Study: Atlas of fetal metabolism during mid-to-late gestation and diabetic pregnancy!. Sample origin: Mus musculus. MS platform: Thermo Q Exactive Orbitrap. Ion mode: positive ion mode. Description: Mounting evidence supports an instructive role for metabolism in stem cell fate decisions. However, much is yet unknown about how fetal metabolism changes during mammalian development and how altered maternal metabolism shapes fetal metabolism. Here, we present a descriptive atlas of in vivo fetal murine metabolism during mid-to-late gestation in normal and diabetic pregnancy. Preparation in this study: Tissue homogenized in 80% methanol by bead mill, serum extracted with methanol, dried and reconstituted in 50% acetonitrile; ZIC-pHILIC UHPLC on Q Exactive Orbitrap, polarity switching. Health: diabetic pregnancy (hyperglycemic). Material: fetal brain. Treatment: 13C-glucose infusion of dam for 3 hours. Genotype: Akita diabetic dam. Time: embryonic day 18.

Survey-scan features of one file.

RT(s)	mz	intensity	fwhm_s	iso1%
637	528.923	1.2e4	21	-
637	183.101	1.0e4	124	-
637	201.112	9.2e3	124	-
637	187.096	6.6e3	86	-
640	484.974	1.5e5	24	12
640	547.969	1.3e5	28	29
640	506.956	9.0e4	28	-
640	523.969	8.5e4	28	20
640	265.111	6.2e4	38	14
640	506.942	4.3e4	24	33
640	564.996	3.1e4	28	25
640	528.940	2.4e4	28	-
640	563.947	2.1e4	31	-
640	524.953	2.0e4	21	-
640	569.951	1.9e4	28	-
640	541.980	1.4e4	24	-
640	507.026	1.3e4	17	-
640	626.900	1.3e4	24	-
640	264.053	7.7e3	14	-
640	394.187	7.6e3	38	-
640	200.164	6.6e3	93	-
643	212.068	9.7e4	21	-
643	211.064	9.1e4	17	-
643	212.058	7.6e4	31	-
643	466.011	6.6e4	28	10
643	213.070	3.1e4	17	-
643	296.096	2.7e4	17	-
643	299.062	2.7e4	24	-
643	205.129	2.6e4	24	-
643	193.034	2.2e4	21	-
643	224.076	1.6e4	21	-
643	604.918	1.4e4	28	-
643	561.967	1.2e4	17	-
643	147.028	1.2e4	14	-
643	152.056	1.1e4	17	-
643	257.032	1.0e4	20	-
643	274.273	8.3e3	24	-
643	655.117	8.0e3	14	-
643	180.101	7.2e3	76	-
647	217.022	1.7e5	21	-
647	216.019	1.7e5	21	-
647	230.989	8.8e4	21	-
647	297.056	6.6e4	24	-
647	368.039	6.2e4	17	-
647	218.025	5.8e4	21	-
647	606.082	5.3e4	21	44
647	236.997	3.4e4	31	-
647	232.996	3.3e4	21	-
647	231.992	2.9e4	17	-
647	298.059	2.8e4	27	-
647	385.066	2.8e4	17	-
647	256.029	2.7e4	27	-
647	219.029	2.0e4	17	-
647	608.088	2.0e4	14	-
647	390.021	1.9e4	17	-
647	609.091	1.7e4	14	-
647	278.011	1.6e4	24	-
647	238.001	1.3e4	38	-
647	300.065	1.1e4	17	-
647	239.004	1.0e4	34	-
647	274.040	9.4e3	20	-
647	258.036	9.3e3	20	-
647	214.074	9.2e3	14	-
647	171.088	8.6e3	83	-
647	218.138	8.5e3	110	-
647	238.091	7.8e3	14	-
647	200.128	7.4e3	110	-
647	628.063	6.9e3	14	-
647	204.086	6.8e3	41	-
647	308.071	6.4e3	31	-
650	212.130	8.6e4	24	-
650	264.070	4.5e4	17	-
650	342.201	2.5e4	121	-
650	243.137	2.4e4	110	-
650	286.052	2.2e4	17	-
650	218.149	1.5e4	17	-
650	243.025	1.2e4	21	-
650	284.196	1.0e4	109	-
650	99.055	8.4e3	114	-
650	150.076	8.3e3	96	-
650	167.147	7.6e3	38	-
650	170.128	6.6e3	17	-
654	406.144	8.7e4	17	-
654	212.010	6.1e4	24	-
654	189.149	3.2e4	17	-
654	250.037	2.8e4	62	-
654	706.080	1.0e4	21	-
654	198.123	7.9e3	79	-
654	209.128	7.7e3	17	-
657	341.002	1.2e5	31	21
657	347.022	1.8e4	28	-
657	384.966	1.7e4	59	-
657	363.987	9.6e3	21	-
660	483.990	2.0e5	24	11
660	86.060	1.5e5	31	5
660	298.186	1.3e5	31	14
660	505.956	4.7e4	28	-
660	190.156	4.0e4	21	-
660	322.991	3.5e4	31	-
660	527.032	2.8e4	17	-
660	522.986	2.7e4	21	-
660	546.984	2.7e4	28	-
660	340.062	2.2e4	24	-
660	505.973	2.2e4	24	-
660	527.938	1.8e4	24	-
660	344.012	1.8e4	31	-
660	250.179	7.4e3	21	-
660	113.071	7.4e3	59	-
660	146.117	7.1e3	38	-
660	603.935	6.7e3	14	-
664	306.092	8.6e4	21	-
664	306.074	7.5e4	21	-
664	189.130	5.1e4	24	-
664	372.034	4.9e4	21	-
664	328.074	4.3e4	14	-
664	189.168	2.7e4	21	-
664	189.123	1.6e4	34	-
664	233.149	1.3e4	21	-
664	328.056	1.1e4	14	-
664	118.052	8.8e3	55	-
664	161.103	8.2e3	17	-
664	144.138	7.6e3	24	-
667	175.144	3.6e4	28	-
667	330.071	2.6e4	149	-
667	189.185	2.5e4	28	-
667	133.056	2.3e4	31	-
667	486.061	1.2e4	14	-
667	402.225	1.1e4	17	-
667	171.053	6.6e3	42	-
671	112.087	1.4e5	73	-
671	464.079	7.3e4	17	45
671	424.100	5.0e4	17	27
671	344.183	4.9e4	24	-
671	133.080	4.4e4	17	-
671	155.079	3.9e4	28	-
671	133.137	2.7e4	24	-
671	133.115	1.5e4	28	-
671	177.060	1.5e4	24	-
671	387.138	1.5e4	21	-
671	116.057	8.5e3	14	-
671	165.070	7.1e3	24	-
674	136.107	2.7e4	24	-
674	163.107	2.6e4	31	-
674	134.094	2.3e4	24	-
674	70.066	1.2e4	17	-
674	177.086	7.2e3	17	-
678	212.063	5.0e4	14	-
678	133.102	1.7e4	17	-
678	223.954	1.6e4	79	-
678	262.906	1.0e4	38	-
678	133.076	9.5e3	17	-
678	151.086	8.6e3	117	-
678	104.074	6.2e3	21	-
678	143.048	5.3e3	28	-
681	142.948	7.9e4	93	-
681	340.018	1.4e4	17	-
681	242.998	1.2e4	79	-
681	354.034	1.1e4	79	-
681	434.139	9.1e3	14	-
681	167.106	6.7e3	69	-
681	217.179	6.4e3	55	-
685	100.112	1.2e5	45	7
685	185.990	8.5e3	45	-
685	229.199	7.2e3	51	-
685	240.924	7.1e3	72	-
688	369.248	1.1e5	31	19
688	203.006	3.0e4	96	-
688	185.128	2.4e4	31	-
688	933.997	1.8e4	65	-
692	358.028	8.4e4	21	-
692	988.702	5.5e4	34	-
692	362.984	5.3e4	24	-
692	988.408	3.9e4	34	-
692	179.128	2.6e4	31	-
692	406.144	2.1e4	14	-
695	598.066	1.2e5	21	28
695	357.248	1.1e5	31	19
695	603.022	3.6e4	21	26
695	405.008	2.5e4	21	-
695	990.932	1.9e4	31	-
695	884.789	1.4e4	34	-
695	601.075	1.3e4	14	-
695	422.034	1.3e4	18	-
695	884.630	1.2e4	27	-
695	987.818	1.1e4	24	-
695	625.004	1.1e4	14	-
695	884.518	1.0e4	24	-
695	884.997	8.5e3	21	-
695	198.943	7.7e3	79	-
695	183.974	7.5e3	45	-
695	128.107	6.3e3	18	-
699	988.643	5.3e4	28	-
699	988.761	4.9e4	28	-
699	562.992	2.6e4	24	-
699	161.135	2.6e4	24	-
699	212.137	2.1e4	82	-
699	990.113	8.3e3	21	-
699	161.156	8.1e3	24	-
699	171.172	7.6e3	38	-
699	240.170	7.4e3	69	-
